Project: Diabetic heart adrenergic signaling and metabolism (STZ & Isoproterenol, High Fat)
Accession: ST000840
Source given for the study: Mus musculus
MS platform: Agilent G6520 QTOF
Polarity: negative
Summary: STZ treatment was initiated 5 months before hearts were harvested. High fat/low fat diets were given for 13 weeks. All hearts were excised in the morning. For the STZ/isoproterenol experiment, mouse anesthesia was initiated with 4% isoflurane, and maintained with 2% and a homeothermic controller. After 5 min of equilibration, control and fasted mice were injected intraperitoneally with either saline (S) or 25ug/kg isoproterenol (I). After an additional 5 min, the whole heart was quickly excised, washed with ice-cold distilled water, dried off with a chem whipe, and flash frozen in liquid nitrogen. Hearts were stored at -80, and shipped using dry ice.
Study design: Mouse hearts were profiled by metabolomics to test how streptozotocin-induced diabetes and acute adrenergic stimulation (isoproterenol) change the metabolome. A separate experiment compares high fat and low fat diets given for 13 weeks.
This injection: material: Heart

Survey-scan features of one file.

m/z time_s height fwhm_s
489.279 871 1.7e3 100
195.906 872 1.4e3 181
461.276 889 2.2e3 85
174.956 892 1.4e3 28
364.891 893 1.6e3 30
434.298 894 1.6e3 108
364.889 903 1.4e3 18
441.133 903 1.4e3 58
272.884 904 2.3e3 139
983.998 906 1.7e3 388
174.958 912 1.4e3 11
194.907 914 5.6e3 423
449.293 914 1.7e3 16
325.023 918 1.9e3 6
364.890 918 1.7e3 20
174.957 944 1.4e3 95
247.041 949 1.6e3 19
447.276 950 1.8e3 332
176.897 961 1.5e3 29
503.278 990 1.5e3 58
434.298 994 1.9e3 177
325.024 999 2.0e3 100
116.951 1003 1.4e3 14
198.955 1007 2.1e3 178
247.043 1008 1.7e3 123
174.958 1009 1.6e3 24
449.291 1039 2.1e3 270
325.023 1039 1.9e3 81
198.955 1040 1.9e3 23
489.280 1045 2.1e3 179
408.284 1049 1.8e3 85
433.297 1052 5.5e3 269
272.884 1058 2.6e3 219
408.279 1065 1.4e3 15
463.273 1067 1.9e3 115
208.935 1071 8.7e3 266
489.279 1071 2.2e3 74
461.273 1073 3.5e3 222
487.284 1074 3.4e3 329
156.946 1075 1.4e3 104
407.281 1085 5.4e3 224
366.888 1087 1.7e3 138
288.910 1088 6.6e3 251
435.284 1088 1.5e3 116
214.915 1090 3.1e3 222
312.906 1091 1.6e3 85
503.277 1094 1.4e3 47
274.882 1096 1.6e3 175
275.220 1096 1.5e3 67
198.955 1097 2.1e3 77
154.948 1100 8.1e3 265
174.957 1100 1.7e3 78
210.932 1101 4.2e3 264
258.922 1102 4.0e3 264
233.925 1104 6.2e3 233
312.909 1105 1.5e3 8
196.904 1106 3.0e3 148
172.958 1109 1.3e4 268
136.937 1111 3.3e3 252
287.913 1111 2.4e3 159
232.925 1113 3.8e4 260
310.903 1113 3.5e3 153
205.073 1113 1.8e3 8
463.271 1115 1.6e3 23
173.958 1116 1.9e3 134
364.890 1119 3.4e3 157
312.905 1119 1.7e3 16
286.913 1120 1.4e4 256
292.892 1121 5.5e3 187
268.902 1121 2.0e3 176
234.923 1122 5.5e3 265
336.899 1122 2.6e3 124
268.904 1125 1.6e3 7
572.081 1126 2.0e3 8
312.909 1127 1.6e3 6
318.987 1131 1.7e3 10
172.969 1132 9.2e3 7
313.978 1132 2.6e3 10
71.023 1133 7.7e3 6
198.965 1133 3.3e3 9
241.012 1133 2.7e3 8
487.294 1133 2.6e3 9
449.299 1133 1.6e3 10
133.025 1134 1.0e5 7
115.014 1134 3.4e4 6
137.038 1134 2.1e4 7
275.034 1134 4.1e3 7
236.004 1134 3.3e3 6
392.953 1134 2.2e3 13
155.000 1134 1.8e3 5
463.279 1134 1.5e3 16
236.999 1135 1.3e4 9
314.976 1135 9.6e3 7
315.976 1135 2.0e3 13
279.047 1135 2.0e3 6
74.034 1135 2.0e3 7
489.290 1135 1.7e3 7
134.905 1135 1.7e3 7
207.079 1135 1.7e3 8
542.077 1135 1.5e3 10
712.144 1136 7.8e3 11
136.946 1136 2.3e3 7
696.147 1137 3.9e3 10
407.281 1138 4.9e3 136
433.305 1138 4.5e3 11
461.272 1140 3.3e3 157
310.905 1142 2.4e3 9
287.914 1142 1.8e3 9
288.912 1143 4.6e3 8
433.297 1143 4.3e3 137
233.928 1143 4.2e3 5
364.891 1143 2.3e3 6
698.125 1144 3.7e3 9
678.098 1144 1.6e3 12
449.290 1145 1.8e3 46
314.965 1146 1.7e3 12
174.958 1147 1.5e3 7
229.013 1148 4.7e4 8
459.032 1148 4.0e3 6
462.945 1148 3.2e3 10
306.993 1148 3.1e3 9
444.936 1148 1.8e3 6
384.968 1149 9.3e3 8
138.980 1149 7.7e3 13
270.967 1149 4.2e3 7
192.990 1149 3.1e3 9
171.007 1149 6.5e4 8
96.971 1149 1.3e4 13
401.027 1149 8.4e3 6
248.984 1149 4.3e3 9
78.960 1149 2.9e3 10
290.941 1149 1.9e3 8
464.916 1149 1.7e3 6
174.957 1149 1.5e3 13
326.962 1150 1.8e4 9
343.021 1150 6.9e3 6
212.963 1150 4.7e3 8
386.935 1150 3.9e3 9
489.042 1150 1.9e3 9
696.112 1150 1.4e3 6
404.940 1151 3.9e3 9
431.036 1151 3.6e3 7
461.042 1151 1.6e3 6
265.043 1152 1.1e4 10
461.048 1152 1.9e3 5
207.015 1153 3.2e3 13
519.051 1153 2.8e3 9
337.000 1153 2.1e3 9
259.023 1154 6.0e4 11
414.978 1154 3.5e3 9
263.005 1154 2.7e3 16
388.967 1154 2.4e3 15
103.004 1154 1.7e3 12
289.034 1155 6.2e4 11
549.064 1155 3.1e3 8
444.984 1155 2.0e3 7
822.101 1155 1.8e3 11
792.135 1155 1.8e3 13
255.089 1155 1.7e3 14
367.009 1155 1.5e3 12
492.955 1155 1.5e3 11
784.150 1156 1.3e5 12
806.122 1156 1.8e4 12
391.573 1156 5.1e3 12
198.999 1156 2.9e3 12
316.981 1156 2.8e3 12
346.993 1156 2.1e3 11
828.099 1156 1.5e3 6
195.907 1157 1.4e3 23
528.055 1158 1.6e3 11
686.099 1161 1.6e3 10
263.008 1162 2.4e3 14
664.118 1163 1.3e4 10
176.900 1163 1.8e3 39
252.915 1164 6.0e3 7
330.901 1164 2.0e3 8
348.908 1164 2.0e3 8
118.943 1165 5.7e3 10
309.102 1165 1.8e3 15
274.885 1170 1.6e3 15
210.935 1171 3.3e3 12
174.957 1171 1.4e3 12
312.907 1172 2.1e3 35
366.925 1173 4.6e3 14
274.880 1173 1.6e3 7
287.942 1174 3.6e3 5
270.938 1174 2.8e3 8
289.945 1174 2.1e3 6
455.098 1174 2.0e3 14
348.917 1174 1.5e3 8
198.955 1175 5.2e3 16
208.935 1178 8.2e3 150
268.902 1181 1.4e3 33
463.272 1184 1.8e3 71
176.899 1186 1.5e3 14
361.075 1190 2.3e4 9
368.039 1190 7.0e3 10
404.015 1190 4.2e3 10
424.034 1190 2.9e3 10
579.987 1190 1.7e3 8
